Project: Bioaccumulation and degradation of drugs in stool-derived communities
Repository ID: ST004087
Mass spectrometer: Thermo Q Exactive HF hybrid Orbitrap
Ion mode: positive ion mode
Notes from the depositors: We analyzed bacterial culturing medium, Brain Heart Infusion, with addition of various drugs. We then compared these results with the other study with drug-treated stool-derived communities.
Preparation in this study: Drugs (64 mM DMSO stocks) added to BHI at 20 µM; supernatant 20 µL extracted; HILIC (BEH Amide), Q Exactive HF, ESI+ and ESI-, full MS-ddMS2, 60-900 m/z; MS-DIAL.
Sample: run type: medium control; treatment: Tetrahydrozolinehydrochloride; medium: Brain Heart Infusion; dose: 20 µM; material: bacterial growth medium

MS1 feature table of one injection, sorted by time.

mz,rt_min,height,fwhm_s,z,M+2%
384.1125,2.56,4.9e5,4,-,-
338.1693,2.56,4.8e5,5,-,-
212.0919,2.56,4.4e5,4,-,-
150.9979,2.56,4.2e5,2,-,-
512.2603,2.56,3.9e5,2,-,-
375.1876,2.56,3.7e5,2,-,-
69.0340,2.57,3.8e6,3,-,-
325.0384,2.57,3.4e6,2,-,-
184.0945,2.57,3.0e6,3,1,-
227.1027,2.57,2.8e6,3,-,-
247.0803,2.57,2.6e6,4,-,-
303.0565,2.57,2.4e6,2,-,-
221.0956,2.57,2.2e6,4,-,-
530.2337,2.57,2.2e6,2,1,-
167.0815,2.57,1.9e6,3,-,-
199.1078,2.57,1.8e6,3,-,-
84.0812,2.57,1.6e6,4,-,-
225.0346,2.57,1.5e6,2,-,-
626.2802,2.57,1.3e6,3,1,-
360.2131,2.57,1.3e6,2,-,-
272.1606,2.57,1.2e6,4,-,-
571.2724,2.57,1.1e6,2,-,-
514.2876,2.57,1.0e6,3,-,-
318.2023,2.57,1.0e6,3,-,-
501.2192,2.57,9.9e5,3,-,-
68.0500,2.57,9.0e5,3,-,-
445.1931,2.57,8.8e5,4,1,-
271.0402,2.57,8.6e5,3,-,-
209.0919,2.57,8.6e5,6,-,-
523.2003,2.57,8.4e5,2,-,-
231.0978,2.57,8.3e5,2,-,-
126.0220,2.57,7.9e5,2,-,-
593.2539,2.57,7.7e5,2,-,-
173.0922,2.57,7.2e5,4,-,-
243.0775,2.57,6.9e5,4,-,-
143.1181,2.57,6.4e5,4,-,-
358.1974,2.57,5.2e5,5,-,-
597.2891,2.57,4.7e5,2,-,-
186.1489,2.57,4.5e5,9,-,-
344.1453,2.57,4.5e5,2,-,-
374.2285,2.57,4.4e5,3,-,-
429.1981,2.57,4.3e5,2,-,-
328.1503,2.57,4.1e5,2,-,-
318.1484,2.57,4.1e5,4,-,-
348.1593,2.57,4.1e5,4,-,-
264.1080,2.57,3.4e5,2,-,-
266.0749,2.57,3.4e5,3,-,-
615.2357,2.57,3.4e5,2,-,-
354.0773,2.57,2.8e6,2,1,-
205.0684,2.57,2.7e6,2,-,-
90.0554,2.57,2.4e6,6,-,-
101.0601,2.57,2.0e6,3,-,-
100.0760,2.57,1.9e6,4,-,-
358.1611,2.57,1.6e6,3,1,-
138.0526,2.57,8.2e5,2,-,-
518.2461,2.57,7.7e5,2,-,-
326.1693,2.57,7.2e5,6,-,-
80.0499,2.57,6.4e5,3,-,-
116.4218,2.57,6.3e5,2,-,-
115.7213,2.57,6.3e5,2,-,-
197.0534,2.57,4.9e5,3,-,-
288.1068,2.58,4.7e6,2,-,-
316.1368,2.58,2.4e6,4,1,-
371.2291,2.58,2.1e6,3,1,-
229.1184,2.58,1.9e6,3,-,-
274.0911,2.58,1.7e6,1,-,-
327.1165,2.58,1.5e6,2,-,-
365.1799,2.58,1.2e6,3,-,-
277.0896,2.58,1.2e6,2,-,-
628.3302,2.58,9.9e5,3,-,-
244.0796,2.58,8.8e5,2,-,-
326.1822,2.58,8.8e5,3,-,-
153.0660,2.58,6.4e5,4,-,-
405.2124,2.58,6.2e5,2,-,-
650.3121,2.58,5.5e5,2,-,-
418.1456,2.58,5.2e5,3,-,-
431.2504,2.58,3.8e5,4,-,-
225.0983,2.59,4.5e6,2,-,-
312.1531,2.59,2.9e6,2,-,-
607.3066,2.59,1.6e6,3,-,-
354.1646,2.59,1.5e6,2,-,-
359.2292,2.59,1.2e6,3,-,-
379.1956,2.59,1.1e6,2,-,-
553.3347,2.59,1.0e6,3,-,-
381.2115,2.59,9.3e5,2,-,-
236.9984,2.59,9.0e5,2,-,-
275.1004,2.59,8.5e5,3,-,-
510.2328,2.59,7.6e5,2,-,-
575.3160,2.59,6.6e5,3,-,-
477.2381,2.59,6.2e5,4,-,-
353.1804,2.59,5.5e5,2,-,-
224.0919,2.59,5.4e5,2,-,-
324.1552,2.59,5.2e5,4,-,-
647.3881,2.59,4.5e5,2,-,-
244.0929,2.59,3.9e5,6,-,-
383.2293,2.59,3.6e5,4,-,-
144.1021,2.59,4.7e6,2,-,-
252.1093,2.59,4.5e6,4,-,-
253.1186,2.59,4.4e6,2,1,-
706.3750,2.59,3.6e6,2,1,-
346.1977,2.59,3.3e6,2,1,-
356.1455,2.59,3.1e6,2,1,-
295.1292,2.59,2.7e6,2,-,-
690.3442,2.59,2.5e6,2,1,-
329.1821,2.59,2.1e6,5,-,-
148.0969,2.59,1.9e6,3,-,-
281.0745,2.59,1.8e6,2,-,-
557.8190,2.59,1.4e6,2,2,-
330.1300,2.59,1.4e6,2,-,-
325.1486,2.59,1.4e6,2,-,-
276.1444,2.59,1.2e6,4,-,-
472.2050,2.59,1.1e6,2,-,-
378.1274,2.59,1.0e6,2,-,-
334.1975,2.59,9.6e5,5,-,-
368.1802,2.59,8.6e5,2,-,-
342.1644,2.59,8.3e5,3,-,-
174.0874,2.59,7.5e5,2,-,-
415.2194,2.59,7.1e5,4,-,-
281.1134,2.59,7.0e5,2,-,-
111.5896,2.59,6.5e5,2,-,-
215.0164,2.59,6.1e5,2,-,-
417.2345,2.59,6.0e5,10,-,-
132.0769,2.59,5.8e5,2,-,-
421.2561,2.59,5.6e5,2,-,-
329.2187,2.59,5.3e5,2,-,-
160.0969,2.59,5.2e5,3,-,-
173.1286,2.59,4.5e5,8,-,-
552.2771,2.59,4.3e5,2,-,-
296.1971,2.59,4.3e5,2,-,-
139.0980,2.59,4.0e5,2,-,-
422.2140,2.59,4.0e5,2,-,-
458.3092,2.59,3.7e5,2,-,-
380.1819,2.59,3.5e5,3,-,-
242.1501,2.59,3.5e5,2,-,-
488.2513,2.60,4.0e6,3,1,-
134.0813,2.60,3.9e6,2,-,-
207.0800,2.60,3.3e6,2,-,-
251.1063,2.60,2.9e6,2,-,-
728.3055,2.60,1.9e6,3,1,-
330.1662,2.60,1.6e6,2,-,-
310.1763,2.60,1.6e6,2,-,-
213.1235,2.60,1.4e6,5,-,-
102.0553,2.60,1.3e6,2,-,-
430.2666,2.60,1.1e6,2,-,-
291.1552,2.60,1.0e6,3,-,-
395.2032,2.60,1.0e6,2,-,-
479.2983,2.60,8.6e5,2,-,-
377.1927,2.60,7.9e5,2,-,-
365.1925,2.60,7.7e5,2,-,-
293.1134,2.60,7.6e5,2,-,-
321.1852,2.60,7.5e5,4,-,-
561.2856,2.60,7.0e5,2,-,-
198.0974,2.60,6.5e5,3,-,-
144.0657,2.60,6.5e5,2,-,-
229.1294,2.60,6.2e5,2,-,-
429.2346,2.60,6.2e5,2,-,-
401.2397,2.60,5.7e5,4,-,-
208.1809,2.60,4.7e5,2,-,-
180.0867,2.60,4.2e5,4,-,-
367.1957,2.60,3.7e5,5,-,-
454.2664,2.61,3.2e6,2,1,-
190.1075,2.61,1.9e6,3,-,-
345.2134,2.61,1.7e6,2,-,-
391.1976,2.61,1.5e6,2,1,-
664.3280,2.61,1.2e6,2,1,-
148.0427,2.61,1.2e6,2,-,-
776.3467,2.61,1.1e6,2,1,-
471.1893,2.61,9.6e5,3,-,-
337.1610,2.61,9.5e5,2,-,-
366.1653,2.61,8.8e5,2,-,-
368.2295,2.61,8.4e5,5,-,-
447.2601,2.61,7.0e5,2,-,-
470.3343,2.61,6.5e5,3,-,-
527.3190,2.61,6.4e5,3,-,-
227.1391,2.61,5.7e5,3,-,-
542.2463,2.61,5.4e5,2,-,-
339.1651,2.61,5.3e5,6,-,-
419.2442,2.61,5.3e5,2,-,-
375.2241,2.61,5.2e5,4,-,-
88.0761,2.61,5.1e5,5,-,-
210.0762,2.61,5.0e5,2,-,-
472.2768,2.61,5.0e5,4,-,-
739.4353,2.61,4.9e5,2,-,-
746.3727,2.61,3.8e5,2,-,-
129.1024,2.61,3.9e6,2,-,-
197.0896,2.61,2.6e6,2,-,-
603.3140,2.61,2.5e6,4,1,-
304.1869,2.61,2.4e6,2,-,-
373.2084,2.61,1.2e6,5,-,-
157.0973,2.61,1.0e6,2,-,-
349.2086,2.61,9.5e5,2,-,-
413.2395,2.61,9.5e5,3,-,-
240.1344,2.61,6.5e5,2,-,-
471.2207,2.61,5.6e5,2,-,-
184.0719,2.61,5.5e5,2,-,-
298.1377,2.61,5.1e5,5,-,-
405.1803,2.61,5.1e5,2,-,-
284.1607,2.61,3.8e5,4,-,-
518.2827,2.61,3.5e5,2,-,-
426.2346,2.61,3.4e5,2,-,-
